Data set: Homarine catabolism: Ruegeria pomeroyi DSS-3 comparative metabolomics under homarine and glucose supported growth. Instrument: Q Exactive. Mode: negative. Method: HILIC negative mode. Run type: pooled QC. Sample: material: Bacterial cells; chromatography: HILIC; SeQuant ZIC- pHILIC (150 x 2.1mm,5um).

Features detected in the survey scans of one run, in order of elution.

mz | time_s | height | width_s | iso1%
429.0182 | 678 | 5.7e4 | 12 | -
118.0399 | 678 | 1.8e5 | 20 | -
65.0132 | 679 | 4.1e5 | 5 | -
121.0508 | 679 | 2.4e5 | 5 | -
66.0085 | 679 | 1.7e5 | 4 | -
122.0348 | 679 | 1.7e5 | 13 | -
108.0191 | 679 | 1.7e5 | 4 | -
157.0510 | 679 | 1.5e5 | 13 | -
150.0663 | 679 | 1.4e5 | 39 | -
166.0613 | 679 | 7.3e4 | 8 | -
112.0392 | 679 | 6.3e4 | 13 | -
119.0240 | 679 | 6.0e4 | 8 | -
225.0890 | 679 | 5.1e4 | 6 | -
215.0675 | 680 | 4.8e4 | 10 | -
173.9610 | 680 | 4.6e4 | 11 | -
341.9931 | 681 | 1.0e5 | 6 | -
208.0198 | 681 | 7.2e4 | 6 | -
116.0342 | 681 | 4.2e4 | 13 | -
248.9732 | 683 | 1.3e5 | 30 | -
221.1544 | 683 | 5.5e4 | 8 | -
398.9883 | 683 | 5.5e4 | 5 | -
72.0079 | 684 | 4.6e4 | 9 | -
145.0511 | 685 | 3.3e5 | 11 | -
82.0286 | 685 | 2.7e5 | 26 | -
68.0130 | 685 | 2.7e5 | 5 | -
136.0506 | 685 | 2.6e5 | 6 | -
134.0349 | 685 | 1.7e5 | 22 | -
123.0552 | 685 | 1.6e5 | 21 | -
147.0665 | 685 | 1.2e5 | 12 | -
97.0395 | 685 | 1.1e5 | 10 | -
173.0823 | 685 | 7.2e4 | 14 | -
82.0398 | 686 | 3.0e5 | 6 | -
105.0446 | 686 | 2.1e5 | 20 | -
110.0348 | 686 | 2.1e5 | 20 | -
159.0667 | 686 | 2.0e5 | 18 | -
107.0432 | 686 | 1.7e5 | 29 | -
175.0616 | 686 | 1.3e5 | 18 | -
138.0662 | 686 | 1.3e5 | 8 | -
231.0983 | 686 | 9.2e4 | 10 | -
198.0780 | 686 | 7.3e4 | 30 | -
78.9656 | 687 | 1.6e5 | 93 | -
77.9684 | 687 | 1.5e5 | 144 | -
140.9851 | 687 | 5.4e4 | 28 | -
138.0186 | 688 | 1.1e5 | 26 | -
484.1164 | 688 | 1.1e5 | 11 | -
90.0085 | 688 | 7.9e4 | 7 | -
353.0373 | 688 | 7.1e4 | 6 | -
397.9884 | 689 | 4.0e5 | 29 | -
132.8667 | 689 | 6.0e4 | 6 | -
133.0509 | 689 | 1.7e5 | 13 | -
61.0360 | 689 | 1.6e5 | 36 | -
359.0448 | 689 | 1.5e5 | 7 | -
93.0082 | 689 | 8.8e4 | 9 | -
145.0510 | 690 | 3.7e5 | 6 | -
171.0668 | 690 | 1.9e5 | 8 | -
111.0552 | 690 | 1.1e5 | 7 | -
125.0345 | 690 | 1.1e5 | 10 | -
129.0910 | 690 | 7.4e4 | 74 | -
65.0132 | 691 | 3.7e5 | 5 | -
92.0241 | 691 | 3.6e5 | 3 | -
68.0130 | 691 | 3.4e5 | 6 | -
86.0235 | 691 | 2.6e5 | 5 | -
186.0779 | 691 | 1.6e5 | 7 | -
115.0753 | 691 | 1.6e5 | 96 | -
124.0505 | 691 | 1.3e5 | 17 | -
107.0239 | 691 | 1.3e5 | 7 | -
99.0188 | 691 | 1.3e5 | 21 | -
189.0774 | 691 | 1.2e5 | 12 | -
398.9884 | 691 | 9.6e4 | 9 | -
506.0978 | 691 | 8.1e4 | 9 | -
61.1154 | 692 | 2.4e5 | 22 | -
331.0551 | 692 | 1.8e5 | 21 | -
147.0290 | 692 | 1.2e5 | 21 | -
92.0493 | 692 | 1.1e5 | 25 | -
202.0029 | 692 | 1.1e5 | 18 | -
226.0540 | 693 | 1.6e5 | 104 | -
475.9655 | 693 | 9.0e4 | 26 | -
147.0419 | 694 | 4.0e5 | 11 | -
181.0135 | 694 | 1.9e5 | 9 | -
487.3630 | 694 | 1.0e5 | 19 | -
61.0008 | 695 | 3.3e5 | 42 | -
129.0183 | 695 | 2.1e5 | 11 | -
184.0067 | 695 | 1.7e5 | 10 | -
104.0341 | 695 | 1.4e5 | 21 | -
379.9775 | 695 | 1.1e5 | 8 | -
226.8327 | 695 | 1.1e5 | 25 | -
123.9010 | 695 | 9.4e4 | 29 | -
85.0283 | 696 | 1.6e5 | 16 | -
184.0011 | 696 | 1.2e5 | 21 | -
146.5032 | 696 | 7.3e4 | 14 | -
293.0991 | 697 | 4.0e5 | 13 | -
96.9836 | 697 | 2.3e5 | 140 | -
256.2363 | 697 | 1.2e5 | 34 | -
123.9182 | 697 | 7.1e4 | 9 | -
487.3462 | 697 | 6.7e4 | 13 | -
61.0006 | 698 | 4.1e5 | 36 | -
123.9636 | 698 | 8.0e4 | 24 | -
72.0079 | 698 | 7.0e4 | 11 | -
101.0596 | 699 | 1.3e5 | 76 | -
112.9981 | 699 | 9.1e4 | 24 | -
